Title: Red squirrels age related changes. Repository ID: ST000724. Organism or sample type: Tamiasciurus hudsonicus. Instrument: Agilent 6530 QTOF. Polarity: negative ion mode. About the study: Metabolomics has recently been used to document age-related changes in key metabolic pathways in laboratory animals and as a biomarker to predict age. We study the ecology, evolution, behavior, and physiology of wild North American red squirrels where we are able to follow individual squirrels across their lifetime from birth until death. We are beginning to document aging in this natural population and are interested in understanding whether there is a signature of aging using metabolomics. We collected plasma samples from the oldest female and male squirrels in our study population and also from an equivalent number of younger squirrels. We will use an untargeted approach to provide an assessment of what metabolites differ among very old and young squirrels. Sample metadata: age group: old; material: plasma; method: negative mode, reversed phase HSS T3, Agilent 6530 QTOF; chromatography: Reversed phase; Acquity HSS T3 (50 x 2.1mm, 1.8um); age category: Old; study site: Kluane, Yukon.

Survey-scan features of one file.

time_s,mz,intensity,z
1303,438.087,2.1e3,-
1303,661.399,2.1e3,1
1303,343.229,1.9e3,-
1303,634.246,1.7e3,1
1303,403.122,1.7e3,-
1303,413.154,1.6e3,-
1303,812.543,1.5e3,1
1303,401.120,1.4e3,-
1303,804.539,5.9e3,-
1303,630.303,3.7e3,-
1303,555.321,2.6e3,-
1303,323.223,1.9e3,-
1303,433.292,1.9e3,-
1303,469.182,1.7e3,-
1304,528.286,5.1e3,1
1304,269.211,3.6e3,-
1304,481.283,2.8e3,-
1304,199.170,3.7e3,-
1304,465.316,2.3e3,-
1304,467.306,1.7e3,1
1304,606.302,1.4e3,-
1305,223.170,8.7e3,-
1305,447.312,4.9e3,1
1305,611.380,2.1e3,1
1305,611.376,1.9e3,1
1305,132.937,1.5e3,-
1306,681.385,4.4e3,1
1306,381.260,2.1e3,-
1306,450.266,2.0e3,-
1306,136.892,1.8e3,-
1306,407.279,4.3e3,1
1306,697.373,3.4e3,1
1306,433.302,2.1e3,1
1306,503.336,1.9e3,-
1306,102.953,1.6e3,-
1307,298.157,4.2e3,-
1307,300.226,2.1e3,-
1307,487.320,1.7e3,-
1307,331.209,4.9e3,1
1307,363.218,3.9e3,-
1307,327.254,2.4e3,1
1307,455.252,2.2e3,-
1307,553.408,1.6e3,-
1308,793.438,2.0e3,-
1308,665.391,1.7e3,1
1308,427.263,6.6e3,-
1308,867.475,4.1e3,1
1308,459.276,3.0e3,1
1308,429.263,2.6e3,-
1309,437.292,4.3e3,1
1309,433.221,3.2e3,-
1309,495.289,2.6e3,-
1309,689.533,2.2e3,1
1309,631.378,1.7e3,1
1309,397.171,4.6e3,1
1309,446.228,2.6e3,-
1309,416.142,2.4e3,-
1309,423.185,1.5e3,-
1310,377.189,1.0e4,-
1310,639.459,6.2e3,1
1310,555.425,5.4e3,1
1310,419.155,5.2e3,1
1310,661.445,5.0e3,1
1310,623.380,3.9e3,-
1310,380.171,3.8e3,-
1310,134.893,3.7e3,-
1310,369.231,2.1e3,-
1310,445.173,1.9e3,-
1310,473.164,1.8e3,-
1310,436.201,1.5e3,-
1310,444.096,1.5e3,-
1310,318.070,7.9e3,1
1310,343.229,7.8e3,1
1310,402.151,6.6e3,1
1310,359.221,3.9e3,-
1310,576.289,3.5e3,-
1310,477.317,3.4e3,1
1310,541.383,2.8e3,-
1310,860.543,2.6e3,-
1310,257.130,2.5e3,-
1311,299.096,7.7e3,1
1311,245.175,5.5e3,-
1311,831.574,4.8e3,1
1311,421.328,4.0e3,-
1311,550.313,3.9e3,1
1311,335.145,3.2e3,-
1311,329.127,3.0e3,-
1311,283.229,2.7e3,-
1311,373.216,2.5e3,-
1311,711.517,1.9e3,-
1311,501.273,1.9e3,-
1311,399.347,1.8e3,-
1311,699.379,1.7e3,-
1311,567.348,1.7e3,-
1311,578.300,1.6e3,-
1311,347.110,1.4e3,-
1311,332.222,1.4e3,-
1311,716.488,7.1e3,1
1311,895.557,6.2e3,1
1311,572.281,5.8e3,-
